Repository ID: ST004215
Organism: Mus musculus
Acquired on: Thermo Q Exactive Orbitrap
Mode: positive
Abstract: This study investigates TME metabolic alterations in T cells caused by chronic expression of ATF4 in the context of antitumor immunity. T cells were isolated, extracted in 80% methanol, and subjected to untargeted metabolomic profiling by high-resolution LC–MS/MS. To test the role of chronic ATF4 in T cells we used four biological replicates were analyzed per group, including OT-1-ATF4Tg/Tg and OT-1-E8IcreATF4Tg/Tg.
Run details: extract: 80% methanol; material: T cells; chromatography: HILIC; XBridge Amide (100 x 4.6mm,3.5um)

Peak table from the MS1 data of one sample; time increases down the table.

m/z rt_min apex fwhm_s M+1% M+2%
552.0601 6.89 2.7e5 24 - -
446.0534 6.89 2.7e5 26 - -
285.0467 6.89 2.7e5 24 - -
873.0723 6.89 2.3e5 24 - -
874.0709 6.89 2.2e5 22 88 60
444.0563 6.89 2.2e5 26 - -
79.2286 6.89 2.1e5 24 - -
499.0565 6.89 2.0e5 22 - -
227.1387 6.89 1.9e5 66 - -
342.0438 6.89 1.9e5 29 - -
287.0437 6.89 1.9e5 24 - -
79.0067 6.89 1.8e5 19 - -
872.0738 6.89 1.8e5 24 - -
605.0622 6.89 1.7e5 22 - -
551.0617 6.89 1.7e5 32 - -
79.4505 6.89 1.6e5 22 - -
821.0686 6.89 1.5e5 24 - -
819.0717 6.89 1.5e5 24 - -
871.0755 6.89 1.4e5 19 - -
550.0631 6.89 1.3e5 17 - -
606.0615 6.89 1.3e5 22 - -
229.1181 6.89 1.3e5 36 - -
79.2273 6.89 1.2e5 20 - -
227.1024 6.89 1.1e5 44 - -
817.0739 6.89 1.1e5 27 - -
393.0500 6.89 1.0e5 27 - -
79.0054 6.89 9.9e4 19 - -
731.9977 6.89 9.3e4 48 - -
79.4492 6.89 9.3e4 20 - -
178.0609 6.89 9.3e4 46 - -
391.0531 6.89 8.8e4 31 - -
660.0607 6.89 7.9e4 26 - -
79.6724 6.89 7.8e4 19 - -
603.0643 6.89 7.0e4 20 - -
78.7849 6.89 7.0e4 22 - -
289.0407 6.89 6.9e4 19 - -
257.1857 6.89 6.5e4 43 - -
418.5530 6.89 6.3e4 14 - -
344.0408 6.89 6.2e4 20 - -
263.1386 6.89 6.2e4 54 - -
737.9891 6.89 6.1e4 44 - -
825.0619 6.89 5.9e4 19 - -
71.0371 6.89 5.8e4 24 - -
450.0472 6.89 5.4e4 32 - -
227.0811 6.89 5.2e4 41 - -
815.0766 6.89 5.1e4 20 - -
419.5512 6.89 4.7e4 26 - -
716.0231 6.89 4.6e4 51 - -
662.0581 6.89 4.6e4 27 - -
183.0346 6.89 4.4e4 20 - -
79.6710 6.89 4.4e4 19 - -
417.5541 6.89 4.4e4 26 - -
420.5500 6.89 4.3e4 19 - -
202.1072 6.89 4.1e4 128 - -
167.0372 6.89 4.0e4 27 - -
232.0435 6.89 3.7e4 27 - -
656.0688 6.89 3.5e4 19 - -
324.1912 6.89 3.3e4 41 - -
715.1264 6.89 3.2e4 20 - -
449.0481 6.89 2.0e4 12 - -
144.0654 6.92 3.6e5 54 7 -
171.0763 6.92 3.0e5 29 8 -
243.1337 6.92 1.2e5 49 - -
257.1493 6.92 1.2e5 31 - -
231.1336 6.92 8.2e4 43 - -
164.0453 6.92 6.8e4 32 - -
211.1075 6.92 6.5e4 60 - -
245.1493 6.92 5.8e4 36 - -
213.0656 6.92 4.6e4 53 - -
239.1388 6.92 4.0e4 41 - -
208.0637 6.92 3.8e4 22 - -
159.0764 6.92 3.6e4 90 - -
206.0921 6.92 3.5e4 85 - -
218.1209 6.92 3.0e4 60 - -
739.9855 6.92 2.6e4 34 - -
270.1446 6.92 2.5e4 12 - -
220.1079 6.95 7.8e4 34 - -
237.1231 6.95 4.5e4 82 - -
223.1075 6.95 3.7e4 54 - -
208.0966 6.95 3.6e4 48 - -
146.0269 6.95 3.5e4 9 - -
190.1266 6.95 3.4e4 97 - -
188.0916 6.95 3.4e4 100 - -
146.9802 6.95 2.7e4 31 - -
148.0798 6.95 2.6e4 24 - -
148.0603 6.95 2.2e4 32 - -
174.0549 6.95 2.2e4 27 - -
221.0918 6.95 2.1e4 22 - -
203.0813 6.95 2.1e4 15 - -
124.0393 6.98 3.1e5 332 - -
113.0345 6.98 7.5e4 44 - -
209.9870 6.98 5.6e4 55 - -
197.0919 6.98 5.6e4 60 - -
217.1544 6.98 5.4e4 129 - -
199.9698 6.98 4.0e4 43 - -
189.0868 6.98 3.5e4 66 - -
166.0928 6.98 3.3e4 15 - -
128.0706 7.01 5.2e5 309 - -
141.9989 7.01 1.5e5 12 - -
174.1123 7.01 1.3e5 102 - -
175.1076 7.01 1.2e5 166 - -
246.1697 7.01 9.8e4 12 - -
154.0861 7.01 9.5e4 31 - -
253.2271 7.01 8.7e4 12 - -
178.1336 7.01 7.4e4 10 - -
233.1493 7.01 7.2e4 66 - -
198.0104 7.01 7.0e4 60 - -
134.0266 7.01 6.9e4 14 - -
181.0969 7.01 6.8e4 264 - -
152.0706 7.01 6.2e4 49 - -
144.9818 7.01 5.6e4 80 - -
183.0763 7.01 5.5e4 100 - -
247.1663 7.01 4.9e4 12 - -
195.9769 7.01 3.9e4 20 - -
161.1072 7.01 3.9e4 61 - -
138.0547 7.01 3.4e4 99 - -
244.1905 7.01 3.4e4 112 - -
216.1226 7.01 2.9e4 68 - -
164.1280 7.01 2.6e4 14 - -
200.0075 7.01 2.6e4 10 - -
118.0498 7.01 2.4e4 46 - -
191.1178 7.01 2.4e4 19 - -
140.1068 7.01 2.3e4 12 - -
216.0976 7.03 1.6e5 10 - -
178.1224 7.03 1.5e5 25 - -
176.1644 7.03 7.8e4 8 - -
182.0921 7.03 7.0e4 308 - -
112.0504 7.03 5.4e4 58 - -
258.1446 7.03 2.2e4 14 - -
210.0870 7.03 2.1e4 12 - -
170.0809 7.03 2.1e4 17 - -
135.0844 7.03 2.0e4 32 - -
130.1226 7.03 1.8e4 8 - -
189.1231 7.06 3.5e5 201 - -
185.1282 7.06 2.1e5 14 - -
160.0966 7.06 9.4e4 95 - -
132.1196 7.06 7.2e4 20 - -
351.2929 7.06 6.0e4 10 - -
137.1071 7.06 5.5e4 109 - -
167.0813 7.06 5.3e4 75 - -
364.8527 7.06 5.2e4 17 - -
157.0605 7.06 4.5e4 58 - -
230.2112 7.06 4.5e4 8 - -
169.0606 7.06 4.0e4 44 - -
83.0624 7.06 3.8e4 24 - -
180.0766 7.06 3.2e4 153 - -
223.1437 7.06 2.8e4 27 - -
184.1330 7.06 2.6e4 12 - -
123.0791 7.06 2.5e4 29 - -
137.0649 7.06 2.4e4 20 - -
174.0759 7.06 2.3e4 14 - -
125.0426 7.06 2.3e4 31 - -
196.1079 7.06 2.3e4 22 - -
194.0922 7.06 2.0e4 14 - -
232.1733 7.06 2.0e4 10 - -
203.1388 7.09 3.1e5 114 10 -
257.2220 7.09 1.6e5 15 - -
161.0919 7.09 1.5e5 178 - -
158.0810 7.09 1.0e5 92 - -
237.1957 7.09 9.6e4 15 - -
299.2323 7.09 9.6e4 15 - -
160.1329 7.09 9.1e4 8 - -
183.1126 7.09 7.6e4 468 - -
314.1802 7.09 6.7e4 8 - -
166.0933 7.09 3.8e4 15 - -
391.0716 7.09 3.7e4 8 - -
311.2323 7.09 3.6e4 12 - -
687.2114 7.09 3.4e4 27 - -
214.1182 7.09 3.2e4 335 - -
288.2530 7.09 3.0e4 14 - -
134.0709 7.09 2.5e4 19 - -
140.0815 7.09 2.5e4 27 - -
195.1490 7.09 2.5e4 20 - -
175.1311 7.09 2.2e4 10 - -
154.1224 7.09 1.9e4 19 - -
353.1158 7.12 3.3e5 15 18 -
335.1051 7.12 2.1e5 10 16 -
203.1024 7.12 9.0e4 12 - -
329.2794 7.12 5.6e4 12 - -
114.0549 7.12 4.7e4 83 - -
188.2007 7.12 2.2e4 24 - -
271.2375 7.15 9.8e4 15 - -
129.0740 7.15 3.5e4 148 - -
322.7877 7.18 1.6e5 8 45 -
172.0965 7.18 1.2e5 10 - -
379.8214 7.18 8.5e4 8 48 -
132.0844 7.18 8.5e4 68 - -
270.1542 7.18 6.6e4 12 - -
253.1905 7.18 4.5e4 24 - -
373.3050 7.18 2.5e4 15 - -
150.9766 7.20 2.9e5 15 - -
166.9505 7.20 2.3e5 24 - -
269.2219 7.20 1.4e5 22 18 -
372.8137 7.20 1.4e5 8 33 -
135.0027 7.20 1.0e5 17 - -
275.1096 7.20 8.6e4 8 - -
393.1726 7.20 8.5e4 22 - -
216.1591 7.20 7.6e4 19 - -
291.0834 7.20 6.5e4 10 - -
359.3084 7.20 5.9e4 8 - -
